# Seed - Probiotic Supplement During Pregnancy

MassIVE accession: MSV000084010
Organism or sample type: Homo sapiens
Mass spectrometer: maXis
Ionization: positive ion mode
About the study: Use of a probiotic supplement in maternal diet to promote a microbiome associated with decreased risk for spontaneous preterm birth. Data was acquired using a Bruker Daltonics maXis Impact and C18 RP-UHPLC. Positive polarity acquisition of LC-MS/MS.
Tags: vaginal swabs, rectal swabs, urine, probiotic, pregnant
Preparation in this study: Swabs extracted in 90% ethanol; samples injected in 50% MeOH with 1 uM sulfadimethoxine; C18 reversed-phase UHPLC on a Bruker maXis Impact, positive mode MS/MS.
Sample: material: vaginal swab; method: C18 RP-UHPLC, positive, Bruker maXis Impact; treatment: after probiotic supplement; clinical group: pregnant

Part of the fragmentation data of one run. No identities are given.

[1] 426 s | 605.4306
++++ (60-100%): 605.4312
+ (0-5%): 603.3638, 602.8584, 602.3542, 573.8563, 573.3458, 89.0600

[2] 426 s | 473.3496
++++ (60-100%): 473.3502
+ (0-5%): 472.3032

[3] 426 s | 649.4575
++++ (60-100%): 649.4579
++ (5-25%): 647.4019, 646.9012, 646.3962
+ (0-5%): 647.8988, 647.7358, 618.3702, 617.8851, 617.3756, 526.6547, 385.1844, 177.1115, 165.0954, 133.0864, 89.0615

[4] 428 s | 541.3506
++++ (60-100%): 541.3507
+ (0-5%): 539.3486, 538.8445, 538.3411, 507.3166, 433.1967, 397.1725, 385.1754, 379.1646, 363.1730, 177.1113, 133.0844, 89.0579

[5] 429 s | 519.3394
++++ (60-100%): 519.3373, 517.3770
+ (0-5%): 516.8347, 516.3297, 413.1460, 385.1816, 133.0863, 89.0594

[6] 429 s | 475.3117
++++ (60-100%): 475.3100, 473.3502
+ (0-5%): 472.8044, 472.3050, 133.0870, 89.0581

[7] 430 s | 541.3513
++++ (60-100%): 541.3513
+ (0-5%): 539.3423, 538.8464, 538.3480, 415.1894, 133.0868, 89.0596

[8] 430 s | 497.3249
++++ (60-100%): 497.3241
+ (0-5%): 495.3225, 494.8152, 494.3146, 433.1989, 415.1856, 397.1734, 379.1642, 133.0862, 89.0602

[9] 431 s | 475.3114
++++ (60-100%): 475.3106
+++ (25-60%): 473.3497
+ (0-5%): 472.8037, 472.3006, 413.1396, 397.1861, 177.1146, 155.0999, 133.0861, 89.0588, 80.0536

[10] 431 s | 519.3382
++++ (60-100%): 519.3370
++ (5-25%): 517.3781
+ (0-5%): 516.8311, 516.3287, 395.1349, 385.1825, 333.1933, 133.0869, 89.0600

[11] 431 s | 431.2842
++++ (60-100%): 431.2831, 429.3224
++ (5-25%): 428.7749, 428.2761
+ (0-5%): 407.2739, 406.7598, 406.2618, 369.1773, 277.0986, 251.0791, 189.0456, 145.0190, 134.0896, 133.0857, 89.0598

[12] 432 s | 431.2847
++++ (60-100%): 431.2830, 429.3233
++ (5-25%): 428.7766, 428.2719, 133.0879, 89.0615
+ (0-5%): 429.2758, 406.2656, 321.1183, 277.0971, 233.0710, 189.0425, 177.1123, 159.1177, 124.0799, 102.0685, 85.1023

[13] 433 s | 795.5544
++++ (60-100%): 795.5537
+ (0-5%): 793.5424

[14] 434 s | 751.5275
++++ (60-100%): 751.5275
+ (0-5%): 749.5129

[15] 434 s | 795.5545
++++ (60-100%): 795.5544

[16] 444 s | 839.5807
++++ (60-100%): 839.5801

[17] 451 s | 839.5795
++++ (60-100%): 839.5793
+ (0-5%): 446.2379, 445.2357, 423.2532, 414.3286, 413.2889, 293.1180, 237.0528, 180.9902

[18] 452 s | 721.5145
++++ (60-100%): 721.5141
+ (0-5%): 719.4972, 679.4235, 664.4675, 663.4671, 355.2852

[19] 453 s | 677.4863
++++ (60-100%): 677.4869
+ (0-5%): 675.4575, 635.4050, 620.4515, 619.4421, 337.1061, 184.0743

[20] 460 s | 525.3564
++++ (60-100%): 525.3523
++ (5-25%): 339.2900
+ (0-5%): 143.0867, 133.0839

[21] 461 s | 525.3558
++++ (60-100%): 525.3535
++ (5-25%): 133.0853
+ (0-5%): 339.2895, 89.0583

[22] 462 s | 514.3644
++++ (60-100%): 512.3377, 511.8334, 117.0910
+++ (25-60%): 514.3668, 511.3432, 505.3336, 409.1720

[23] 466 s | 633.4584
++++ (60-100%): 633.4584
++ (5-25%): 631.4278, 630.2455, 261.1111
+ (0-5%): 631.2463, 508.2057, 410.1367

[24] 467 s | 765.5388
++++ (60-100%): 765.5417
+ (0-5%): 763.5027, 762.5011

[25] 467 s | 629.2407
++++ (60-100%): 629.2408
+++ (25-60%): 409.1280, 261.1116
++ (5-25%): 627.4417, 626.3427, 507.2008, 410.1278, 262.1154, 158.9985
+ (0-5%): 627.3972, 508.2085, 287.0948

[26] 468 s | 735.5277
++++ (60-100%): 735.5291
+ (0-5%): 733.5215, 733.4553

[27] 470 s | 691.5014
++++ (60-100%): 691.4998
+ (0-5%): 689.4795, 637.3819, 184.0758

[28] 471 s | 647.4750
++++ (60-100%): 647.4740
+ (0-5%): 645.4502, 645.4116, 644.0196, 337.1097

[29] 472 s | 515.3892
++++ (60-100%): 515.3946
++ (5-25%): 513.3612
+ (0-5%): 513.3121, 475.3180, 183.0784

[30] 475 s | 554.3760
++++ (60-100%): 554.3762
+ (0-5%): 551.6307, 551.3624

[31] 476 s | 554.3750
++++ (60-100%): 554.3751
+ (0-5%): 551.6348, 517.3290

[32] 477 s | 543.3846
++++ (60-100%): 541.3675, 389.2545, 313.1997, 175.1343, 117.0895
+++ (25-60%): 505.3401, 371.2390

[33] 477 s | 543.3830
++++ (60-100%): 541.3644, 505.3343
+++ (25-60%): 447.2925, 175.1334, 117.0904

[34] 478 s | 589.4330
++++ (60-100%): 411.3644
+++ (25-60%): 412.3680
++ (5-25%): 589.4331
+ (0-5%): 429.3755, 413.3730, 393.3580, 157.1012

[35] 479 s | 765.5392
++++ (60-100%): 765.5381
++ (5-25%): 763.5045
+ (0-5%): 762.5129

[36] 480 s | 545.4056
++++ (60-100%): 545.4053
+ (0-5%): 447.2969, 313.1936, 255.1604

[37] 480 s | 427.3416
++++ (60-100%): 427.3399
++ (5-25%): 381.3131
+ (0-5%): 425.3603, 382.3241

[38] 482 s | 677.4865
++++ (60-100%): 677.4840
+ (0-5%): 675.4612, 674.4771, 674.4259, 365.1365, 337.1022

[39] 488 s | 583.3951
++++ (60-100%): 583.3942
+ (0-5%): 581.3997, 558.0244

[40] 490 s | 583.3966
++++ (60-100%): 583.3961
+ (0-5%): 581.3764, 558.0224, 224.2938
